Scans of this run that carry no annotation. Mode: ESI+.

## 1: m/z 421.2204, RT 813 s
[81.0695,14]
[93.0672,25]
[95.0870,37]
[107.0852,35]
[109.0995,34]
[119.0833,20]
[121.1040,17]
[123.1148,19]
[133.0999,37]
[135.1178,20]
[145.1025,24]
[147.1164,20]
[149.1272,16]
[151.1458,14]
[157.0973,20]
[159.1203,14]
[161.1299,15]
[163.1067,14]
[171.1152,21]
[175.1096,19]
[185.1301,23]
[197.1322,22]
[243.1333,16]
[253.1913,27]
[271.2042,17]
[299.1994,100]
[317.2108,72]
[318.2170,15]

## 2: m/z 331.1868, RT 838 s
[161.0935,5]
[189.0874,5]
[199.1102,7]
[217.1222,6]
[225.1205,5]
[233.1191,4]
[233.1513,5]
[245.1158,100]
[246.1219,18]
[331.1865,12]

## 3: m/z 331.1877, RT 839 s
[113.0971,5]
[161.0991,5]
[201.0900,5]
[205.0883,4]
[215.1046,4]
[217.1216,5]
[227.1059,6]
[243.0977,4]
[245.1175,100]
[246.1198,12]

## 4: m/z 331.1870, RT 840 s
[71.0498,4]
[113.0946,6]
[161.0982,7]
[189.0883,6]
[199.1121,5]
[217.1201,7]
[227.1082,7]
[233.1209,5]
[243.1086,4]
[245.1175,100]
[246.1208,16]
[313.1778,5]
[331.1890,12]

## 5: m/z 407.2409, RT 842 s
[81.0693,100]
[83.0840,24]
[95.0860,80]
[105.0691,22]
[107.0855,57]
[109.0643,61]
[109.0996,30]
[119.0846,40]
[121.1031,20]
[123.0803,22]
[123.1149,24]
[125.0949,17]
[133.0999,31]
[135.1187,38]
[137.0963,47]
[145.0992,23]
[147.1180,40]
[149.1302,24]
[159.1171,29]
[161.1305,47]
[173.1312,17]
[175.1485,24]
[179.1423,23]
[187.1480,17]
[201.1634,29]
[267.2116,23]
[285.2218,20]
[303.2317,29]

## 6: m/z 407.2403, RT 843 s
[69.0691,16]
[79.0534,22]
[81.0693,100]
[93.0686,23]
[95.0853,60]
[107.0855,46]
[109.0638,66]
[109.1011,34]
[119.0873,21]
[121.1006,34]
[123.0797,21]
[123.1166,29]
[125.0953,18]
[133.1026,31]
[135.1176,29]
[137.0959,39]
[145.1004,20]
[147.1171,22]
[149.1326,17]
[159.1146,24]
[161.1331,26]
[173.1303,21]
[175.1487,17]
[179.1422,16]
[201.1624,26]
[267.2090,19]
[285.2202,19]
[303.2312,26]

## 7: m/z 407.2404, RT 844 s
[79.0538,14]
[81.0693,100]
[83.0854,15]
[93.0698,24]
[95.0855,59]
[105.0691,21]
[107.0855,42]
[109.0651,51]
[109.1005,26]
[119.0852,20]
[121.1011,29]
[123.0808,19]
[123.1168,24]
[133.1008,31]
[135.1165,29]
[137.0957,43]
[145.1016,20]
[147.1175,22]
[149.1326,17]
[159.1164,21]
[161.1316,27]
[173.1331,17]
[175.1483,18]
[179.1437,16]
[201.1638,26]
[267.2116,20]
[285.2200,17]
[303.2326,28]

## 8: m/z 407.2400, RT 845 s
[81.0695,100]
[83.0850,18]
[93.0706,21]
[95.0854,58]
[105.0692,20]
[107.0854,48]
[109.0649,59]
[109.1002,30]
[119.0850,24]
[121.1014,33]
[123.0808,20]
[123.1167,23]
[133.1008,30]
[135.1163,31]
[137.0960,43]
[145.1008,22]
[147.1165,27]
[149.1324,18]
[159.1171,21]
[161.1321,34]
[173.1323,19]
[175.1479,22]
[179.1433,16]
[187.1481,16]
[201.1631,27]
[267.2104,22]
[285.2209,20]
[303.2306,37]

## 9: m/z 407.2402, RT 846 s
[81.0696,100]
[83.0850,17]
[93.0696,23]
[95.0855,61]
[105.0700,20]
[107.0853,50]
[109.0648,60]
[109.1008,29]
[119.0851,27]
[121.1009,33]
[123.0806,21]
[123.1164,27]
[133.1005,32]
[135.1165,28]
[137.0957,41]
[145.1007,23]
[147.1160,29]
[149.1323,17]
[159.1159,24]
[161.1323,36]
[173.1328,17]
[175.1487,18]
[179.1430,19]
[187.1476,17]
[201.1627,33]
[267.2103,22]
[285.2206,17]
[303.2314,32]

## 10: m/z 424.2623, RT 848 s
[69.0660,17]
[81.0696,91]
[95.0854,47]
[107.0864,47]
[109.0639,48]
[109.1034,23]
[119.0863,23]
[121.1017,24]
[123.0784,17]
[123.1177,23]
[125.0939,21]
[133.1023,28]
[135.1177,38]
[137.0966,31]
[137.1285,17]
[145.1012,21]
[147.1168,37]
[159.1186,24]
[161.1321,39]
[163.1441,18]
[173.1308,24]
[175.1462,27]
[179.1433,26]
[187.1447,17]
[201.1607,19]
[267.2098,44]
[285.2216,47]
[303.2312,100]

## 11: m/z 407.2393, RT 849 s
[79.0534,17]
[81.0694,100]
[83.0847,19]
[93.0696,24]
[95.0853,63]
[105.0696,22]
[107.0854,48]
[109.0647,65]
[109.1002,32]
[119.0845,23]
[121.1013,34]
[123.0799,20]
[123.1170,24]
[133.1011,35]
[135.1165,36]
[137.0955,43]
[145.1011,21]
[147.1161,27]
[149.1317,21]
[159.1161,23]
[161.1323,38]
[173.1327,20]
[175.1476,19]
[187.1474,17]
[201.1633,30]
[267.2100,23]
[285.2196,20]
[303.2299,34]

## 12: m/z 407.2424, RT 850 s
[69.0694,18]
[81.0695,100]
[93.0693,23]
[95.0851,71]
[105.0698,21]
[107.0851,53]
[109.0644,58]
[109.1003,35]
[119.0849,25]
[121.1004,35]
[123.0808,20]
[123.1159,26]
[133.1009,37]
[135.1172,32]
[137.0962,41]
[145.1009,21]
[147.1162,28]
[149.1320,18]
[159.1166,22]
[161.1322,33]
[173.1317,21]
[175.1483,22]
[179.1427,17]
[187.1470,18]
[201.1636,28]
[267.2090,22]
[285.2222,17]
[303.2306,33]

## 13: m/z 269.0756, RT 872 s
[129.0476,5]
[147.1119,5]
[225.1559,6]
[226.0558,15]
[269.0778,100]

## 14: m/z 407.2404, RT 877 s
[69.0688,36]
[81.0687,100]
[93.0688,20]
[95.0865,70]
[97.0633,17]
[105.0699,23]
[107.0848,45]
[109.0654,39]
[109.1019,29]
[119.0862,27]
[121.1012,54]
[123.0808,24]
[123.1166,35]
[131.0843,18]
[133.0999,44]
[135.1162,31]
[137.0952,49]
[145.1019,24]
[147.1167,28]
[149.1329,22]
[159.1152,31]
[161.1323,22]
[173.1334,18]
[175.1461,27]
[187.1445,22]
[201.1611,26]
[285.2184,23]
[303.2256,29]

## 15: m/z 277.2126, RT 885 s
[67.0531,16]
[69.0685,8]
[77.0358,9]
[79.0548,39]
[81.0674,27]
[85.0637,5]
[91.0532,21]
[93.0694,100]
[94.0721,7]
[95.0881,19]
[105.0694,13]
[107.0840,22]
[108.0892,8]
[109.1000,11]
[119.0838,12]
[121.0996,27]
[123.1159,6]
[133.1018,11]
[135.1161,24]
[149.1303,7]
[164.1139,5]
[185.1885,6]

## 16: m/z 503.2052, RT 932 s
[93.0761,6]
[133.1007,5]
[177.0963,5]
[233.1518,26]
[269.2523,5]
[271.0641,8]
[283.0564,10]
[337.1070,21]
[447.1421,100]
[447.3046,9]
[448.1462,26]
[449.1770,5]

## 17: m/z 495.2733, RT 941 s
[83.0488,100]
[107.0847,5]
[123.0852,5]
[133.0971,5]
[145.0993,5]
[147.0819,5]
[149.1000,5]
[159.1112,6]
[161.0943,7]
[173.1317,5]
[185.1315,6]
[207.0685,14]
[219.0966,10]
[231.1322,7]
[233.1498,12]
[235.1431,5]
[245.1222,10]
[245.1471,9]
[263.1219,6]
[311.1576,5]
[313.2052,6]
[333.1855,5]
[380.2204,6]
[393.2037,6]
[421.1973,6]
[439.2420,11]
[440.2204,10]
[477.2544,12]

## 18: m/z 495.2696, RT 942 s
[83.0489,100]
[107.0836,12]
[111.0413,9]
[135.1144,6]
[151.0753,9]
[157.0977,6]
[173.1332,8]
[189.0962,7]
[193.0825,14]
[203.1940,7]
[207.0629,12]
[219.1044,11]
[227.1021,9]
[231.1347,10]
[233.1488,7]
[245.1154,15]
[245.1493,16]
[246.1553,6]
[259.1365,6]
[273.2040,7]
[301.1795,10]
[315.1560,6]
[393.2036,8]
[394.2240,6]
[439.2126,14]
[440.2153,7]
[477.2562,6]
[478.2650,7]

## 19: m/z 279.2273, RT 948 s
[65.0384,8]
[67.0530,62]
[69.0687,7]
[79.0526,19]
[81.0682,100]
[82.0775,9]
[93.0677,15]
[95.0861,62]
[107.0855,8]
[109.1032,16]
[110.1033,6]
[119.0828,5]
[121.1007,8]
[123.1174,8]
[131.0812,6]
[135.1112,9]
[137.1300,6]
[149.1273,7]

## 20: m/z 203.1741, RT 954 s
[67.0538,15]
[69.0694,5]
[79.0514,13]
[81.0687,32]
[83.0843,13]
[91.0536,37]
[92.0584,6]
[93.0710,25]
[95.0855,33]
[97.1019,5]
[103.0550,5]
[105.0700,100]
[106.0722,8]
[107.0838,18]
[109.1020,18]
[117.0709,6]
[119.0859,58]
[121.1034,12]
[123.1202,6]
[131.0799,6]
[133.1013,31]
[145.1069,9]
[147.1159,73]
[148.1198,5]
[159.1237,6]
[160.1245,10]
[161.1322,16]
[161.1595,9]

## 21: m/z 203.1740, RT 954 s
[67.0551,22]
[69.0683,12]
[77.0372,4]
[79.0548,18]
[81.0688,24]
[91.0537,39]
[92.0575,7]
[93.0701,23]
[95.0859,34]
[105.0698,100]
[106.0734,8]
[107.0872,24]
[109.1008,17]
[117.0682,6]
[119.0851,53]
[120.0868,8]
[121.1019,15]
[123.1152,5]
[131.0851,11]
[133.1021,35]
[134.0993,5]
[135.1148,5]
[145.0994,10]
[147.1163,59]
[148.1199,8]
[159.1151,9]
[161.1306,13]
[162.1329,6]

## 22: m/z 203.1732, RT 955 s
[67.0545,13]
[69.0689,10]
[77.0366,5]
[79.0537,13]
[81.0694,24]
[91.0540,41]
[93.0699,23]
[95.0861,23]
[105.0692,100]
[106.0729,11]
[107.0848,15]
[109.1011,14]
[117.0680,5]
[119.0846,47]
[121.1007,12]
[131.0840,12]
[133.1007,33]
[134.1034,7]
[145.0998,6]
[147.1169,49]
[148.1222,8]
[161.1319,13]
[175.1493,4]
[203.1749,7]

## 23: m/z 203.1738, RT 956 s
[67.0541,19]
[69.0705,10]
[77.0383,5]
[79.0542,13]
[81.0694,24]
[91.0539,41]
[93.0702,16]
[95.0853,26]
[105.0697,100]
[106.0738,8]
[107.0853,17]
[109.1006,17]
[117.0699,6]
[119.0850,50]
[120.0896,7]
[121.1006,12]
[123.1159,4]
[131.0855,10]
[133.1010,35]
[134.1033,4]
[145.0999,12]
[147.1162,55]
[148.1225,7]
[159.1165,5]
[160.1226,5]
[161.1329,13]
[175.1483,5]
[203.1766,6]

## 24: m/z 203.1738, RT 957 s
[67.0543,16]
[69.0701,9]
[77.0375,4]
[79.0538,17]
[81.0695,25]
[91.0541,41]
[93.0692,18]
[95.0851,23]
[105.0695,100]
[106.0736,8]
[107.0852,13]
[109.1016,19]
[117.0696,5]
[119.0856,54]
[120.0899,5]
[121.1006,10]
[131.0853,6]
[133.1009,37]
[145.1001,13]
[147.1159,57]
[148.1206,7]
[159.1172,5]
[160.1244,5]
[161.1321,12]

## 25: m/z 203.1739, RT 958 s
[67.0542,16]
[69.0688,9]
[77.0373,4]
[79.0539,15]
[81.0692,26]
[91.0544,40]
[93.0696,20]
[95.0855,27]
[105.0698,100]
[106.0730,8]
[107.0850,16]
[109.1011,17]
[117.0693,7]
[119.0852,51]
[120.0888,5]
[121.1008,11]
[131.0850,9]
[133.1010,40]
[145.1002,10]
[147.1163,51]
[148.1212,7]
[159.1150,4]
[160.1227,5]
[161.1323,15]
[175.1477,5]

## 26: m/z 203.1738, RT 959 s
[67.0540,16]
[69.0697,10]
[79.0546,13]
[81.0697,23]
[91.0544,38]
[93.0700,18]
[95.0855,27]
[105.0699,100]
[106.0744,7]
[107.0852,16]
[109.1008,13]
[117.0703,5]
[119.0858,49]
[120.0896,5]
[121.1009,11]
[131.0853,6]
[133.1004,40]
[134.1051,5]
[145.1014,10]
[147.1161,53]
[148.1200,7]
[159.1175,5]
[160.1236,5]
[161.1312,17]
[175.1489,5]

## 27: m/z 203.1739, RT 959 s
[67.0537,15]
[69.0699,9]
[77.0380,5]
[79.0540,17]
[81.0698,23]
[91.0545,38]
[93.0692,22]
[95.0860,25]
[105.0696,100]
[106.0739,6]
[107.0853,17]
[109.1013,17]
[117.0703,5]
[119.0853,49]
[120.0889,5]
[121.1010,10]
[131.0861,7]
[133.1011,39]
[134.1056,4]
[135.1162,4]
[145.1004,10]
[147.1168,49]
[148.1211,6]
[159.1171,5]
[160.1247,5]
[161.1316,12]
[175.1473,5]

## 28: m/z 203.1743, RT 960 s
[67.0541,15]
[69.0700,9]
[77.0380,5]
[79.0538,13]
[81.0692,21]
[91.0544,40]
[93.0693,20]
[95.0853,24]
[105.0698,100]
[106.0735,10]
[107.0852,15]
[109.1004,17]
[117.0704,5]
[119.0855,50]
[120.0888,5]
[121.1014,10]
[123.1163,4]
[131.0869,8]
[133.1010,38]
[134.1039,4]
[145.1003,12]
[147.1161,51]
[148.1209,7]
[159.1160,6]
[160.1243,4]
[161.1319,14]
[175.1460,4]
[203.1779,4]

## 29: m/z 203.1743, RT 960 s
[67.0544,17]
[69.0699,11]
[77.0377,6]
[79.0538,15]
[81.0700,27]
[91.0546,42]
[93.0698,25]
[95.0852,24]
[105.0695,100]
[106.0735,9]
[107.0853,19]
[109.1006,19]
[117.0699,7]
[119.0855,50]
[120.0881,6]
[121.1008,12]
[131.0845,9]
[133.1007,40]
[145.0998,12]
[147.1166,52]
[148.1211,7]
[159.1176,6]
[160.1247,5]
[161.1319,12]
[175.1491,5]

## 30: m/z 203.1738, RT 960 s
[67.0533,18]
[69.0694,11]
[77.0383,4]
[79.0537,17]
[81.0693,28]
[91.0542,43]
[92.0578,5]
[93.0707,16]
[95.0856,28]
[105.0700,100]
[106.0752,7]
[107.0853,17]
[109.1010,17]
[117.0701,6]
[119.0854,51]
[120.0894,6]
[121.1005,13]
[131.0848,8]
[133.1013,43]
[134.1046,5]
[145.1016,11]
[147.1169,54]
[148.1238,7]
[159.1176,4]
[160.1247,4]
[161.1314,15]

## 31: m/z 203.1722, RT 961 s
[67.0548,16]
[69.0692,11]
[79.0535,18]
[81.0697,22]
[91.0544,36]
[93.0702,17]
[95.0859,22]
[105.0696,100]
[106.0743,8]
[107.0845,15]
[109.1011,20]
[117.0694,5]
[119.0851,48]
[120.0891,6]
[121.1003,12]
[131.0863,7]
[133.1006,38]
[145.1000,10]
[147.1167,48]
[148.1229,6]
[159.1164,5]
[160.1245,4]
[161.1317,13]
[175.1464,5]

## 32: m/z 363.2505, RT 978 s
[67.0543,14]
[79.0528,22]
[81.0691,100]
[83.0843,18]
[93.0710,17]
[95.0851,78]
[105.0698,31]
[107.0839,40]
[109.0648,40]
[109.1023,33]
[119.0854,28]
[121.1017,27]
[123.0787,18]
[123.1156,22]
[133.0991,38]
[135.1154,29]
[137.0970,28]
[145.0986,23]
[147.1156,27]
[149.1315,19]
[159.1151,29]
[161.1311,32]
[173.1314,21]
[175.1459,16]
[185.1330,17]
[201.1623,31]
[267.2153,15]
[303.2326,18]

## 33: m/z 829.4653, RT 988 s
[97.1105,6]
[221.1720,6]
[267.2069,10]
[275.2360,6]
[285.2288,6]
[286.2233,7]
[301.2028,8]
[303.2301,100]
[304.2339,15]
[405.2378,8]
[491.2507,10]
[509.2081,6]
[704.1396,5]

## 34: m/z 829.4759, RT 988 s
[81.0683,5]
[123.1155,5]
[185.1446,4]
[189.1590,5]
[191.1428,4]
[259.2303,5]
[267.2047,7]
[285.2199,12]
[286.2686,10]
[301.2143,12]
[303.2301,100]
[304.2324,18]
[319.2355,5]
[365.1706,5]
[391.2204,4]
[405.2344,9]
[451.1807,5]
[491.2366,5]
[766.2102,5]

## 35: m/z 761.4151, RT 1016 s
[109.1058,5]
[135.1188,15]
[159.1258,6]
[177.1927,5]
[205.1655,7]
[257.2141,9]
[261.2017,7]
[267.2126,7]
[268.2135,8]
[285.2200,13]
[287.2281,8]
[303.2285,100]
[304.2345,20]
[459.2055,28]
[460.2207,7]

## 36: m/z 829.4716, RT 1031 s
[95.0846,6]
[109.0657,6]
[245.1470,5]
[255.2139,11]
[267.2291,6]
[283.2092,11]
[283.2831,5]
[284.2151,7]
[285.2149,13]
[286.2188,6]
[301.2155,77]
[302.2151,18]
[303.2311,100]
[304.2319,10]
[304.2946,6]
[387.2241,10]
[405.2245,7]
[407.2440,6]
[409.2678,7]
[460.4333,5]
[559.3417,6]
[707.4608,5]
[707.5364,5]
[725.4163,7]
[725.5159,5]
[726.4615,7]

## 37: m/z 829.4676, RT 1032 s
[97.1115,8]
[105.0820,5]
[153.1768,5]
[161.1280,6]
[172.1324,5]
[185.1328,5]
[189.1293,7]
[283.2054,23]
[284.2036,8]
[285.2174,17]
[285.2714,7]
[286.2193,7]
[301.2156,62]
[302.2148,19]
[303.2290,100]
[304.2421,22]
[387.2129,9]
[405.2270,13]
[405.2995,6]
[406.2526,9]
[491.2165,9]
[509.2948,5]
[725.4712,5]
[821.2358,6]

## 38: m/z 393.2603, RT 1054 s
[69.0698,25]
[79.0535,17]
[81.0693,89]
[83.0852,18]
[91.0539,19]
[93.0700,44]
[95.0858,100]
[97.1003,17]
[105.0696,27]
[107.0851,67]
[109.1007,71]
[119.0850,39]
[121.1015,71]
[123.1163,52]
[133.1003,34]
[135.1181,48]
[137.1292,19]
[145.0994,27]
[147.1165,39]
[149.1335,38]
[159.1155,27]
[161.1311,40]
[163.1476,30]
[175.1479,26]
[187.1491,19]
[201.1622,22]
[215.1799,26]
[271.2404,22]

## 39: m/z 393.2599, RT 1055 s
[67.0543,19]
[69.0693,25]
[81.0692,81]
[83.0845,20]
[91.0533,16]
[93.0695,39]
[95.0863,100]
[105.0699,35]
[107.0859,65]
[109.1016,74]
[119.0867,33]
[121.1009,76]
[123.1162,63]
[133.1019,37]
[135.1165,53]
[145.0997,18]
[147.1167,50]
[149.1324,47]
[159.1168,21]
[161.1313,26]
[163.1476,35]
[173.1309,19]
[175.1486,25]
[187.1465,22]
[189.1618,18]
[201.1625,21]
[215.1756,29]
[271.2410,24]

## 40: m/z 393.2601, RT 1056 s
[67.0531,15]
[69.0697,24]
[81.0693,91]
[83.0834,25]
[91.0530,15]
[93.0693,40]
[95.0856,100]
[105.0709,34]
[107.0855,69]
[109.1009,67]
[119.0852,35]
[121.1009,82]
[123.1166,53]
[133.1003,32]
[135.1162,42]
[137.1319,17]
[145.1011,17]
[147.1167,38]
[149.1327,54]
[159.1164,24]
[161.1315,33]
[163.1467,33]
[175.1491,26]
[187.1472,20]
[189.1619,19]
[201.1631,21]
[215.1781,25]
[271.2421,18]

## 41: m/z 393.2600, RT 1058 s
[67.0538,11]
[69.0693,17]
[79.0520,18]
[81.0692,73]
[83.0849,22]
[93.0696,42]
[95.0863,100]
[105.0696,28]
[107.0852,72]
[109.1001,74]
[119.0860,34]
[121.1005,72]
[123.1163,49]
[131.0838,12]
[133.0999,41]
[135.1160,42]
[137.1310,16]
[145.1014,15]
[147.1161,41]
[149.1323,50]
[159.1157,19]
[161.1299,32]
[163.1491,22]
[175.1475,28]
[187.1460,21]
[201.1633,18]
[215.1788,26]
[271.2408,20]

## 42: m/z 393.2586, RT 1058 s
[69.0701,18]
[81.0693,84]
[83.0842,15]
[93.0698,43]
[95.0854,100]
[97.1013,13]
[105.0687,34]
[107.0861,61]
[109.1009,69]
[119.0858,29]
[121.1006,65]
[123.1172,53]
[124.1195,14]
[133.0999,37]
[135.1185,36]
[137.1320,17]
[145.0998,17]
[147.1163,52]
[149.1326,30]
[159.1161,21]
[161.1324,36]
[163.1485,29]
[173.1299,13]
[175.1480,24]
[189.1644,15]
[201.1620,15]
[215.1785,28]
[271.2433,17]

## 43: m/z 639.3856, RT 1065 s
[81.0705,6]
[109.0666,6]
[109.0973,6]
[121.1007,6]
[123.1195,5]
[135.1173,5]
[147.1155,5]
[149.1315,5]
[159.1152,8]
[161.1270,5]
[163.1469,9]
[171.1195,5]
[175.1467,6]
[233.1537,15]
[241.1929,6]
[259.2091,5]
[267.2078,12]
[285.2171,22]
[286.2225,8]
[303.2309,100]
[304.2304,22]
[407.2392,24]
[408.2487,7]
[499.3497,11]
[517.3652,18]
[518.3693,5]
[535.3679,20]
[536.3729,6]

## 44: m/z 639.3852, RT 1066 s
[107.0846,4]
[123.1167,7]
[133.1016,5]
[135.1142,5]
[145.1029,4]
[149.1356,5]
[151.1099,6]
[161.1347,4]
[175.1499,6]
[227.1746,7]
[233.1513,13]
[257.2268,6]
[267.2130,10]
[285.2228,20]
[286.2234,8]
[299.1952,4]
[303.2292,100]
[304.2330,25]
[305.2393,5]
[407.2434,15]
[408.2497,7]
[499.3664,6]
[500.3539,4]
[517.3734,16]
[535.3719,15]
[536.3724,8]

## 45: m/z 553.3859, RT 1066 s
[81.0694,4]
[95.0846,6]
[109.1051,8]
[121.1025,4]
[123.1183,5]
[125.1063,5]
[125.1350,5]
[133.1028,8]
[135.1142,5]
[137.1303,6]
[175.1433,7]
[179.1052,4]
[179.1396,4]
[187.1518,5]
[211.1442,4]
[225.1577,4]
[233.1531,20]
[233.1955,7]
[255.2160,4]
[267.2167,6]
[268.2128,5]
[285.2188,17]
[303.2315,28]
[321.2419,100]
[322.2420,23]
[323.2534,4]
[517.3829,6]
[518.3673,4]

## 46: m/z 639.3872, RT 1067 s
[81.0688,6]
[95.0849,8]
[121.1005,4]
[123.1170,5]
[147.1191,7]
[151.1113,4]
[161.1311,6]
[163.1528,5]
[175.1492,8]
[233.1524,9]
[257.2239,4]
[259.2016,5]
[267.2078,12]
[268.2136,5]
[285.2203,24]
[303.2301,100]
[304.2361,18]
[407.2422,18]
[408.2487,4]
[499.3476,6]
[517.3625,11]
[518.3642,4]
[535.3782,10]
[536.3710,6]

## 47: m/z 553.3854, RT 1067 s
[81.0696,6]
[95.0861,7]
[107.0869,5]
[109.0987,6]
[121.1021,5]
[123.1195,6]
[135.1174,6]
[161.1305,5]
[173.1321,4]
[175.1499,4]
[193.1220,5]
[233.1566,18]
[234.1600,7]
[267.2116,6]
[273.2150,5]
[285.2232,14]
[303.2309,29]
[304.2351,11]
[321.2420,100]
[322.2445,12]
[500.3540,5]
[517.3771,5]
[535.3577,6]

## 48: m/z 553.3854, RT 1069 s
[81.0675,5]
[109.1005,9]
[123.1173,7]
[135.1143,13]
[145.1029,4]
[163.1479,4]
[175.1485,8]
[177.1692,4]
[187.1443,6]
[201.1264,6]
[233.1524,21]
[234.1522,5]
[267.2093,11]
[273.2208,5]
[285.2224,15]
[303.2285,31]
[304.2408,6]
[321.2421,100]
[322.2459,24]
[323.2459,6]
[487.3761,4]
[517.3692,9]
[518.3671,4]
[535.3897,6]
[553.3838,4]

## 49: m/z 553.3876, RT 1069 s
[81.0703,6]
[95.0839,9]
[109.1016,10]
[123.1168,6]
[133.0977,9]
[135.1189,7]
[145.1017,5]
[147.1130,5]
[157.0940,5]
[159.1143,5]
[161.1339,4]
[163.1098,5]
[163.1550,4]
[173.1351,5]
[185.1435,4]
[197.1317,5]
[207.1431,5]
[229.1545,5]
[233.1506,24]
[267.2121,6]
[285.2192,15]
[303.2286,35]
[304.2301,6]
[321.2424,100]
[322.2465,21]
[517.3578,7]
[535.3731,6]
[536.3746,6]

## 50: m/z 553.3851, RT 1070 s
[95.0870,7]
[109.1033,4]
[123.1213,5]
[124.1199,4]
[135.1182,4]
[143.0821,4]
[145.1059,5]
[149.1302,4]
[165.1332,4]
[175.1468,4]
[177.1299,4]
[233.1519,19]
[243.1681,5]
[257.2287,6]
[267.2126,10]
[285.2211,16]
[286.2238,5]
[299.2103,4]
[303.2330,21]
[304.2365,7]
[321.2397,100]
[322.2442,23]
[487.3617,4]
[517.3612,8]
[523.3752,5]

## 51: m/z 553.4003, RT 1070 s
[81.0714,13]
[95.0880,8]
[107.0831,6]
[109.0989,7]
[119.0838,5]
[121.1001,7]
[135.1164,6]
[147.1213,7]
[159.1128,7]
[163.1430,8]
[187.1483,5]
[219.1435,7]
[225.1649,8]
[233.1532,25]
[234.1544,9]
[243.2034,5]
[257.2249,7]
[267.2072,7]
[275.2266,6]
[285.2128,10]
[299.2055,5]
[303.2292,38]
[304.2281,8]
[321.2394,100]
[322.2433,33]
[517.4476,5]
[518.3900,5]
[535.3676,8]

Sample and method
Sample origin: Eremophila platycalyx
Acquired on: micrOTOF-Q II
Material: leaf extract
Phylogenetic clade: h11
Setting: eremean
Study: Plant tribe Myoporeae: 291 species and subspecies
